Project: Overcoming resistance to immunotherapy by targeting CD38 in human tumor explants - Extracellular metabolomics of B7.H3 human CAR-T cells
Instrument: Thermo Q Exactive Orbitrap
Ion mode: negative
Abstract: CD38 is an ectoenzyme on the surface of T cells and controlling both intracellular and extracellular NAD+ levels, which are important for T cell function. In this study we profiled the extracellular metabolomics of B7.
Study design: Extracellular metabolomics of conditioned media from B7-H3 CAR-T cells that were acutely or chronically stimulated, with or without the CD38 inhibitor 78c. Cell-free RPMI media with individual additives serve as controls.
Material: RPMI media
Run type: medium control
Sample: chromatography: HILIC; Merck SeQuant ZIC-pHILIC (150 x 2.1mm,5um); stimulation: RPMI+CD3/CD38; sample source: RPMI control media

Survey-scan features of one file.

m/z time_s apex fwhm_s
166.062 313 3.8e5 7
123.020 313 3.8e5 7
190.072 313 3.5e5 5
200.092 313 3.4e5 29
229.082 313 3.4e5 23
173.046 313 3.3e5 6
125.035 313 3.2e5 12
191.057 313 3.1e5 6
194.939 313 3.1e5 5
124.051 313 3.0e5 5
184.062 313 2.5e5 6
173.082 313 2.5e5 8
294.144 313 2.2e5 31
147.029 314 1.9e6 6
353.049 314 1.8e6 6
367.081 314 7.6e5 12
371.061 314 2.6e5 17
110.036 314 2.4e5 22
192.048 315 8.4e5 7
333.091 315 6.5e5 6
136.028 315 3.3e5 18
289.102 315 2.9e5 7
230.066 316 4.3e5 46
172.987 316 2.2e5 15
552.164 317 1.2e6 13
293.051 317 7.4e5 18
247.045 317 7.2e5 48
117.036 317 7.1e5 16
130.051 317 3.9e5 5
217.035 317 3.7e5 51
110.024 318 9.3e5 29
263.051 318 3.3e5 22
197.005 318 2.6e5 16
129.019 321 2.2e6 6
140.035 321 3.4e5 33
281.150 321 2.4e5 111
171.077 323 1.3e6 16
189.057 323 9.7e5 11
232.924 323 9.6e5 6
288.107 323 4.5e5 11
152.035 323 3.4e5 20
360.065 324 5.3e5 29
413.083 324 3.5e5 44
448.162 325 7.2e5 13
130.072 325 6.2e5 13
327.984 325 5.6e5 14
130.126 327 9.9e5 6
183.006 327 7.9e5 10
130.098 327 4.9e5 13
173.026 327 4.7e5 13
130.050 327 4.7e5 8
507.202 327 3.2e5 37
356.079 327 2.8e5 11
299.040 327 2.5e5 32
278.124 328 1.2e6 10
250.007 328 1.1e6 13
257.030 328 9.6e5 40
117.019 328 7.3e5 24
190.051 328 4.4e5 20
289.056 328 4.2e5 31
301.072 328 3.3e5 11
188.077 328 3.0e5 22
390.130 328 2.6e5 23
210.025 328 2.3e5 9
172.957 329 2.6e6 39
130.080 329 2.5e6 10
328.980 329 2.2e6 14
217.052 329 1.8e6 5
216.087 329 1.8e6 48
100.985 329 1.5e6 145
146.045 329 1.5e6 53
302.068 329 1.3e6 11
130.095 329 1.2e6 14
107.036 329 1.1e6 6
111.008 329 8.6e5 17
165.040 329 8.0e5 21
106.041 329 6.6e5 5
122.967 329 5.4e5 7
99.008 329 5.3e5 17
169.098 329 5.2e5 53
390.157 329 5.1e5 10
150.023 329 4.9e5 31
83.025 329 3.5e5 8
275.057 329 3.4e5 15
207.077 329 2.6e5 17
170.079 330 1.3e6 13
144.030 330 5.7e5 63
265.057 330 3.3e5 22
239.059 330 2.4e5 24
105.019 330 2.4e5 70
406.958 330 2.2e5 13
224.092 331 9.2e5 18
317.101 331 2.7e5 14
228.051 331 2.6e5 42
185.003 331 2.5e5 11
289.155 331 2.3e5 15
186.041 331 2.3e5 16
131.084 332 2.5e6 16
103.015 332 1.3e6 13
158.082 332 8.2e5 20
188.092 332 4.9e5 28
256.046 332 3.3e5 20
183.029 332 3.1e5 28
336.898 332 3.0e5 48
226.075 332 2.9e5 16
180.103 332 2.6e5 11
276.044 332 2.6e5 16
399.056 332 2.4e5 16
103.040 333 2.1e6 39
136.101 333 6.4e5 16
218.066 333 4.1e5 17
357.046 333 4.0e5 30
685.203 333 3.5e5 15
300.039 333 2.5e5 20
323.156 333 2.3e5 11
263.022 335 2.4e6 22
283.163 335 1.0e6 21
130.070 335 1.0e6 13
463.035 335 6.7e5 32
130.100 335 4.4e5 14
130.105 335 4.1e5 8
225.088 335 3.4e5 14
351.019 335 3.3e5 20
154.062 335 2.7e5 11
276.931 335 2.6e5 31
371.061 335 2.6e5 8
130.044 335 2.6e5 11
327.996 335 2.4e5 18
170.118 335 2.3e5 30
237.124 336 2.3e6 105
198.149 336 2.0e6 42
130.127 336 9.5e5 11
124.040 336 3.8e5 172
232.134 336 2.5e5 21
89.047 336 2.4e5 9
130.104 337 6.1e5 13
232.924 338 1.0e6 6
310.096 338 6.3e5 85
216.056 338 3.4e5 8
243.067 338 3.1e5 17
463.072 338 3.0e5 56
194.939 338 2.7e5 6
310.901 338 2.2e5 6
242.139 339 6.1e5 46
174.077 343 2.7e5 34
135.066 344 2.2e5 21
200.061 345 3.9e5 21
201.057 347 1.9e6 21
89.021 347 8.4e5 5
187.032 347 5.9e5 12
298.913 348 2.7e5 18
89.021 349 9.5e5 16
130.102 352 3.7e5 18
123.902 352 3.1e5 49
116.035 352 2.7e5 14
333.091 353 7.2e5 23
261.078 353 5.3e5 18
156.103 353 3.9e5 44
267.073 353 3.5e5 20
188.077 353 2.4e5 15
130.080 354 1.2e6 14
130.095 354 7.0e5 21
256.028 354 4.9e5 30
132.094 355 9.0e5 17
130.070 355 7.0e5 9
258.920 355 5.5e5 62
351.019 355 3.2e5 21
409.024 355 3.1e5 11
306.054 356 2.2e6 33
130.126 356 7.8e5 14
170.079 356 7.7e5 16
201.040 356 5.8e5 22
143.107 356 3.8e5 52
176.028 356 3.0e5 24
130.094 358 1.7e6 17
130.103 358 5.9e5 13
372.970 358 3.5e5 31
236.008 358 2.9e5 13
233.083 358 2.7e5 30
129.019 359 1.1e6 21
198.040 359 8.8e5 23
131.092 359 7.5e5 10
294.993 359 5.2e5 32
130.048 359 5.1e5 17
271.974 359 4.9e5 26
298.989 359 3.9e5 7
240.051 359 2.4e5 28
132.091 360 2.2e6 20
221.012 360 2.1e6 6
116.071 360 1.9e6 16
131.084 360 1.7e6 18
178.072 360 9.8e5 14
130.127 360 9.4e5 8
91.028 360 8.7e5 72
269.050 360 5.6e5 11
187.031 360 5.0e5 25
130.096 360 4.8e5 16
154.051 360 4.2e5 51
170.997 360 4.1e5 31
329.051 360 2.8e5 20
132.868 360 2.3e5 21
289.985 360 2.2e5 16
269.978 361 1.3e6 30
229.082 361 8.7e5 28
71.014 361 7.8e5 45
366.963 361 7.5e5 17
194.905 361 6.0e5 70
160.061 361 5.3e5 59
136.101 361 4.5e5 20
172.025 361 3.9e5 26
272.972 361 3.8e5 17
238.127 361 3.6e5 74
215.067 361 2.8e5 13
89.046 361 2.7e5 28
171.029 361 2.4e5 39
366.071 361 2.4e5 9
422.952 361 2.3e5 20
288.985 362 2.4e6 22
226.996 362 1.1e6 11
244.063 362 1.0e6 21
128.071 362 6.0e5 37
403.068 362 5.3e5 32
237.004 362 4.9e5 32
161.009 362 4.7e5 38
347.027 362 4.6e5 10
176.092 362 4.5e5 9
266.998 362 3.2e5 20
228.993 362 3.2e5 16
273.061 362 2.4e5 20
347.956 362 2.3e5 17
262.097 363 1.1e6 13
344.975 363 8.1e5 22
287.989 363 5.5e5 28
367.068 363 3.9e5 15
187.048 364 1.6e6 21
348.952 364 8.1e5 26
275.040 364 7.5e5 47
365.089 364 2.4e5 16
169.014 364 2.4e5 31
327.100 364 2.3e5 20
130.048 366 4.5e5 11
298.989 367 8.4e5 10
232.924 368 1.3e6 5
154.947 368 1.2e6 5
310.901 368 3.2e5 6
290.040 368 3.1e5 5
173.957 368 2.9e5 25
186.054 368 2.5e5 6
352.088 368 2.5e5 29
115.020 369 2.5e6 29
187.048 369 1.8e6 30
128.029 369 6.1e5 5
187.032 370 1.1e6 22
261.061 370 6.5e5 44
301.019 370 4.8e5 29
231.050 370 3.9e5 48
306.082 370 3.1e5 17
89.002 370 2.7e5 55
177.040 371 4.0e5 25
163.024 371 3.8e5 44
99.008 372 5.4e5 34
141.019 372 4.0e5 18
377.047 372 2.7e5 18
337.041 374 9.1e5 23
243.031 374 6.0e5 30
406.099 374 3.6e5 13
375.074 374 3.0e5 21
187.111 374 2.3e5 20
277.056 375 3.0e5 25
149.042 375 2.5e5 7
192.998 376 1.5e6 47
188.049 376 5.2e5 25
142.066 376 4.1e5 17
204.079 376 4.0e5 10
307.066 376 3.7e5 26
214.052 376 2.8e5 14
374.115 376 2.5e5 16
190.035 376 2.4e5 21
201.088 376 2.2e5 11
116.050 377 1.1e6 17
191.019 377 1.0e6 39
128.030 377 9.9e5 17
302.000 377 9.2e5 29
429.153 377 4.8e5 17
211.008 377 4.2e5 47
233.030 377 3.9e5 41
385.024 377 3.7e5 15
152.002 377 3.6e5 21
364.052 377 2.3e5 21
354.107 378 1.3e6 16
322.040 378 5.2e5 24
319.077 378 4.7e5 22
203.092 379 3.4e5 7
505.130 379 3.4e5 13
186.053 379 2.7e5 18
225.064 380 1.7e6 20
100.040 380 4.4e5 23
133.031 380 3.9e5 14
192.001 380 3.8e5 47
203.073 380 2.5e5 8
232.924 382 1.7e6 6
192.048 382 1.5e6 6
307.112 382 1.4e6 5
333.091 382 1.4e6 5
246.066 382 1.4e6 14
288.040 382 1.4e6 5
154.947 382 1.1e6 5
261.042 382 1.0e6 5
275.057 382 8.8e5 32
114.024 382 8.7e5 34
299.068 382 6.5e5 24
359.078 382 6.4e5 30
245.047 382 6.1e5 6
219.077 382 5.4e5 53
188.036 382 4.8e5 14
190.009 382 4.8e5 8
307.047 382 4.6e5 7
173.957 382 4.2e5 6
285.085 382 3.7e5 21
107.036 382 3.7e5 7
205.089 382 2.8e5 9
149.043 382 2.7e5 9
128.043 382 2.6e5 32
131.035 382 2.6e5 13
260.057 382 2.5e5 9
174.954 382 2.4e5 5
288.052 382 2.3e5 9
128.030 385 1.1e6 17
128.041 385 4.8e5 36
297.045 385 2.4e5 9
323.041 386 5.1e5 15
110.036 386 2.5e5 5
127.996 386 2.5e5 25
376.049 386 2.3e5 12
128.031 387 9.7e5 22
257.077 387 5.3e5 24
293.068 387 3.1e5 14
430.084 387 2.7e5 21
225.024 389 1.1e6 14
251.094 389 4.4e5 10
207.013 389 2.9e5 10
224.027 390 3.4e5 12
349.125 390 2.9e5 12
121.050 391 2.1e6 15
129.032 391 5.1e5 30
303.001 391 3.0e5 16
243.081 391 2.8e5 16
283.068 392 3.4e5 32
301.041 392 2.5e5 29
254.015 393 2.0e6 42
128.030 393 1.0e6 17
111.008 394 1.2e6 24
155.001 395 1.2e6 73
333.091 395 1.1e6 5
232.924 395 8.6e5 6
192.048 395 8.2e5 8
99.006 395 8.2e5 5
89.027 395 5.9e5 10
107.036 395 5.4e5 7
147.047 395 4.6e5 16
210.038 395 4.6e5 13
270.101 395 4.0e5 72
109.040 395 3.8e5 6
370.868 395 3.1e5 7
232.020 395 2.9e5 24
136.051 395 2.6e5 5
165.991 395 2.2e5 39
202.119 397 4.5e5 15
111.008 400 1.4e6 6
159.015 406 3.8e5 38
307.112 408 4.5e5 7
192.048 408 2.4e5 7
232.924 409 4.2e5 8
236.004 409 4.1e5 41
153.030 409 2.6e5 16
111.008 411 1.9e6 15
306.057 411 2.9e5 14
194.905 412 4.4e5 13
227.960 412 2.7e5 5
146.082 415 7.7e5 16
240.901 416 3.5e5 13
257.986 418 2.4e6 24
209.949 418 2.1e6 14
357.937 418 2.8e5 24
102.056 418 2.7e5 22
243.899 419 5.3e5 13
275.995 420 3.6e5 16
339.927 420 3.5e5 23
231.943 421 2.5e5 16
201.025 423 1.9e6 23
141.017 423 1.1e6 30
382.968 423 2.6e5 16
341.120 425 5.5e5 3
297.990 425 3.6e5 20
449.014 425 2.5e5 5
364.037 426 8.0e5 9
127.996 427 2.5e6 10
320.062 427 2.4e6 6
430.084 427 1.7e6 6
408.089 427 1.5e6 7
